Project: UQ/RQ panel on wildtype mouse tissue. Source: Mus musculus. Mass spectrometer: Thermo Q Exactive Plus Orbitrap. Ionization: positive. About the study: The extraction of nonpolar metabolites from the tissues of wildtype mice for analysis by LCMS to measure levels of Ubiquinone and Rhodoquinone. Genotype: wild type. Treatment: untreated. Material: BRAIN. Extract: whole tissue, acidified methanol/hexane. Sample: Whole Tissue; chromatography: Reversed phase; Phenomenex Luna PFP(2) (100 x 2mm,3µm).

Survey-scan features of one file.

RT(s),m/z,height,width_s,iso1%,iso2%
657,831.472,4.6e4,4,-,-
657,928.759,2.9e4,2,-,-
657,896.465,3.2e4,6,-,-
657,820.592,3.1e4,4,-,-
657,844.449,3.1e4,4,-,-
658,805.454,6.5e4,4,-,-
658,867.434,3.3e4,6,-,-
658,908.503,3.9e4,10,-,-
658,928.777,3.0e4,2,-,-
658,898.473,2.9e4,4,-,-
658,634.532,2.8e4,9,-,-
658,877.558,2.6e4,11,-,-
658,872.458,3.3e4,2,-,-
658,847.453,3.0e4,1,-,-
658,748.421,2.3e4,4,-,-
658,825.466,3.1e4,7,-,-
658,795.576,3.0e4,1,-,-
658,801.555,2.2e4,2,-,-
659,780.459,6.5e4,3,-,-
659,802.467,6.0e4,6,-,-
659,866.445,4.5e4,12,-,-
659,844.431,4.5e4,2,-,-
659,868.432,2.9e4,2,-,-
659,821.462,2.8e4,9,-,-
659,911.544,2.6e4,4,-,-
659,945.480,2.5e4,5,-,-
659,892.464,8.1e4,10,80,72
659,875.478,4.0e4,14,-,-
659,748.247,2.6e4,2,-,-
659,831.452,7.6e4,6,-,-
659,762.592,5.0e4,2,-,-
659,805.575,4.9e4,1,-,-
659,943.480,3.9e4,8,-,-
659,873.471,2.8e4,12,-,-
659,719.546,2.5e4,3,-,-
659,786.466,7.7e4,13,64,-
659,782.451,4.0e4,1,52,-
659,842.441,3.8e4,12,-,-
659,809.470,3.5e4,7,-,-
659,820.460,3.2e4,9,-,-
659,841.438,2.4e4,6,-,-
660,805.433,8.4e4,6,-,-
660,822.452,5.9e4,6,77,-
660,843.422,4.2e4,10,-,-
660,870.444,3.5e4,8,-,-
660,899.474,2.6e4,6,-,-
660,807.470,7.9e4,1,-,-
660,846.461,4.6e4,6,-,-
660,941.479,3.4e4,13,76,-
660,868.454,3.3e4,2,-,-
660,910.520,2.8e4,5,-,-
660,852.500,2.5e4,4,-,-
660,789.629,4.8e4,4,-,-
660,759.625,4.6e4,6,-,-
660,830.471,8.5e4,7,-,-
660,803.468,4.0e4,15,-,-
660,845.443,3.7e4,2,-,-
660,944.481,2.8e4,9,-,-
660,762.508,8.4e4,3,-,-
660,824.448,5.8e4,22,-,-
660,869.448,3.2e4,4,-,-
660,895.461,3.3e4,8,-,-
660,898.478,3.0e4,7,-,-
660,857.511,2.7e4,1,-,-
660,826.475,2.5e4,4,-,-
661,759.558,4.2e4,1,-,-
661,795.565,2.7e4,1,-,-
661,847.466,2.7e4,5,-,-
661,808.467,7.7e4,6,-,-
661,823.454,4.2e4,4,-,-
661,862.550,2.7e4,1,-,-
661,844.427,3.6e4,3,-,-
661,825.465,3.5e4,13,-,-
661,916.452,3.4e4,8,-,-
661,830.578,3.1e4,2,-,-
661,795.578,2.6e4,1,-,-
661,822.613,2.9e4,1,-,-
661,781.460,5.3e4,10,-,-
661,798.581,4.8e4,2,-,-
661,928.761,2.8e4,4,-,-
662,911.563,3.0e4,2,-,-
662,897.480,2.4e4,5,-,-
662,907.500,2.3e4,1,-,-
662,834.489,5.9e4,6,-,-
662,868.452,2.3e4,4,-,-
662,759.579,4.1e4,1,-,-
662,845.447,3.6e4,7,-,-
662,875.464,4.2e4,5,-,-
662,822.604,3.1e4,5,-,-
663,811.608,3.0e4,8,-,-
663,823.446,2.9e4,1,-,-
663,942.473,2.3e4,10,-,-
663,780.473,4.0e4,1,-,-
663,819.556,2.7e4,2,-,-
663,910.525,2.3e4,2,-,-
663,750.318,4.0e4,34,-,-
663,872.449,3.0e4,4,-,-
663,869.458,2.8e4,3,-,-
663,862.541,2.5e4,5,-,-
664,872.468,3.8e4,2,-,-
664,822.619,2.9e4,2,-,-
664,835.511,4.0e4,1,-,-
664,902.571,5.3e4,1,-,-
664,795.568,3.2e4,2,-,-
664,911.549,2.8e4,1,-,-
664,826.465,2.7e4,3,-,-
664,720.573,4.4e4,23,-,-
664,846.471,3.8e4,6,-,-
664,708.511,3.1e4,1,-,-
664,853.475,2.9e4,9,-,-
664,831.474,4.2e4,4,-,-
664,844.452,2.7e4,3,-,-
664,862.554,2.6e4,3,-,-
665,835.488,5.5e4,3,-,-
665,852.493,2.8e4,3,-,-
665,830.558,5.0e4,4,-,-
665,928.776,3.0e4,8,-,-
665,843.446,2.9e4,7,77,-
665,819.560,2.8e4,1,-,-
665,854.568,2.9e4,1,56,-
666,894.467,2.6e4,2,-,-
666,798.576,5.7e4,1,-,-
666,854.592,3.8e4,2,-,-
666,907.502,2.6e4,2,-,-
666,897.482,2.3e4,4,-,-
666,786.487,5.5e4,2,-,-
667,835.490,5.7e4,1,-,-
667,854.566,3.5e4,1,-,-
667,866.459,2.9e4,6,-,-
667,910.543,2.5e4,3,-,-
667,872.468,2.8e4,3,-,-
667,897.474,2.3e4,2,-,-
667,862.543,2.7e4,5,-,-
668,875.481,4.6e4,17,-,-
668,893.469,2.5e4,3,-,-
668,818.558,5.8e4,9,-,-
668,759.625,4.6e4,4,-,-
668,877.577,2.6e4,1,-,-
668,835.513,5.1e4,1,-,-
668,854.565,4.0e4,2,-,-
668,607.497,4.9e4,4,-,-
669,902.597,5.8e4,1,-,-
669,889.574,2.6e4,8,-,-
669,814.685,4.4e4,6,-,-
669,799.562,2.3e4,2,-,-
669,830.548,6.1e4,3,-,-
669,841.554,2.5e4,4,-,-
669,834.508,9.7e4,25,-,-
669,798.550,6.0e4,1,-,-
669,803.590,3.7e4,17,-,-
669,846.469,3.5e4,1,-,-
669,826.484,2.9e4,4,-,-
670,818.565,5.8e4,1,-,-
670,786.488,5.3e4,9,-,-
670,866.476,2.8e4,3,-,-
670,896.474,2.4e4,6,-,-
670,799.557,2.9e4,11,-,-
670,862.556,2.5e4,2,-,-
670,889.587,2.8e4,2,-,-
670,925.504,2.3e4,9,-,-
670,857.517,3.8e4,12,-,-
671,852.491,2.9e4,4,-,-
671,852.484,2.4e4,1,-,-
671,787.489,2.4e4,2,-,-
671,818.566,5.9e4,2,-,-
671,835.492,5.7e4,3,-,-
671,811.530,2.6e4,1,-,-
671,751.262,2.6e4,4,-,-
671,820.590,3.4e4,12,-,-
671,868.583,2.6e4,13,-,-
671,866.459,2.6e4,1,-,-
672,789.624,3.6e4,2,-,-
672,911.560,3.2e4,10,-,-
672,831.550,3.0e4,1,-,-
672,751.827,2.3e4,26,-,-
672,787.469,2.9e4,2,-,-
672,851.469,4.7e4,32,-,-
672,811.604,3.2e4,3,-,-
672,877.552,2.6e4,3,-,-
672,907.516,2.5e4,9,-,-
672,831.500,2.4e4,2,-,-
672,803.455,2.3e4,1,-,-
672,722.507,2.3e4,15,-,-
672,745.444,2.3e4,10,-,-
673,842.447,2.8e4,9,-,-
673,840.432,3.2e4,17,-,-
673,799.547,3.0e4,6,-,-
674,798.555,6.2e4,2,-,-
674,835.515,4.7e4,4,-,-
674,857.518,3.8e4,14,-,-
674,822.620,2.9e4,2,-,-
674,906.612,2.2e4,18,-,-
674,900.545,2.6e4,13,-,-
675,835.491,4.9e4,1,-,-
675,820.589,3.9e4,4,-,-
675,868.586,3.0e4,6,-,-
675,876.569,5.5e4,20,-,-
675,896.462,2.3e4,1,-,-
675,902.570,4.7e4,1,-,-
676,866.454,2.8e4,3,-,-
676,855.563,2.4e4,10,-,-
676,911.559,2.4e4,1,-,-
676,835.491,4.8e4,1,-,-
676,785.557,2.9e4,1,-,-
676,889.571,2.8e4,6,-,-
676,818.567,5.8e4,5,-,-
676,902.595,6.1e4,2,-,-
676,804.445,3.4e4,2,-,-
677,789.623,4.5e4,1,-,-
677,607.494,3.8e4,1,-,-
677,855.583,2.9e4,2,-,-
677,866.475,3.3e4,2,-,-
677,908.514,3.2e4,19,-,-
677,896.473,2.2e4,8,-,-
677,607.508,3.3e4,11,-,-
677,907.520,2.9e4,3,-,-
677,799.544,2.9e4,3,-,-
677,824.462,2.3e4,3,-,-
678,820.611,4.6e4,1,-,-
678,872.451,2.7e4,1,-,-
678,862.557,2.4e4,1,-,-
678,811.530,2.6e4,4,-,-
678,902.570,5.0e4,4,-,-
679,785.568,3.8e4,3,-,-
679,831.524,3.6e4,1,-,-
679,872.469,3.0e4,3,-,-
679,862.540,2.8e4,4,-,-
679,818.577,5.9e4,3,-,-
679,820.590,3.7e4,1,-,-
679,866.478,2.6e4,2,-,-
680,730.847,2.3e4,2,-,-
680,798.547,5.8e4,4,-,-
680,811.619,3.1e4,4,-,-
680,811.605,2.7e4,1,-,-
681,831.500,4.0e4,1,-,-
681,866.466,3.1e4,1,-,-
681,820.611,4.3e4,1,-,-
681,845.464,2.4e4,6,-,-
681,824.462,2.2e4,7,-,-
681,902.599,5.5e4,7,-,-
681,847.472,3.6e4,2,-,-
681,889.584,2.9e4,3,-,-
681,900.545,2.5e4,7,-,-
681,907.520,2.4e4,4,-,-
682,875.490,3.1e4,4,-,-
682,801.537,2.3e4,7,-,-
682,771.518,3.8e4,2,-,-
682,914.460,2.3e4,2,-,-
682,811.530,3.0e4,3,-,-
682,866.457,2.9e4,3,-,-
683,911.566,3.9e4,10,-,-
683,889.585,2.6e4,1,-,-
683,826.486,2.5e4,11,-,-
683,820.587,4.2e4,2,-,-
683,785.565,2.7e4,1,-,-
684,876.537,6.8e4,4,-,-
684,800.549,2.6e4,2,-,-
684,770.541,8.4e4,3,-,-
684,805.587,7.0e4,25,-,-
684,849.474,3.4e4,13,-,-
684,786.491,2.7e4,1,-,-
684,908.515,3.5e4,4,-,-
684,821.615,2.6e4,1,-,-
684,872.483,2.3e4,2,-,-
685,862.536,2.7e4,2,-,-
685,855.581,3.9e4,8,-,-
685,866.473,3.1e4,2,-,-
685,811.608,2.9e4,1,-,-
686,819.577,4.1e4,19,-,-
686,786.490,2.3e4,1,-,-
686,811.511,3.6e4,1,-,-
686,855.571,4.0e4,2,-,-
686,788.616,9.3e4,1,-,-
686,819.565,3.9e4,1,-,-
686,908.509,3.5e4,2,-,-
687,771.515,3.4e4,1,-,-
687,877.508,4.0e4,1,-,-
687,914.444,3.3e4,2,-,-
687,900.551,2.7e4,1,-,-
687,820.609,4.8e4,2,-,-
687,600.506,3.1e4,3,-,-
687,821.596,2.4e4,5,-,-
687,820.590,4.7e4,1,-,-
687,862.526,2.9e4,2,-,-
688,902.570,4.4e4,3,-,-
688,831.512,7.0e4,1,-,-
688,771.516,3.4e4,1,-,-
688,852.490,3.5e4,17,-,-
689,800.526,3.1e4,2,-,-
689,906.477,2.2e4,1,-,-
689,819.575,4.0e4,2,-,-
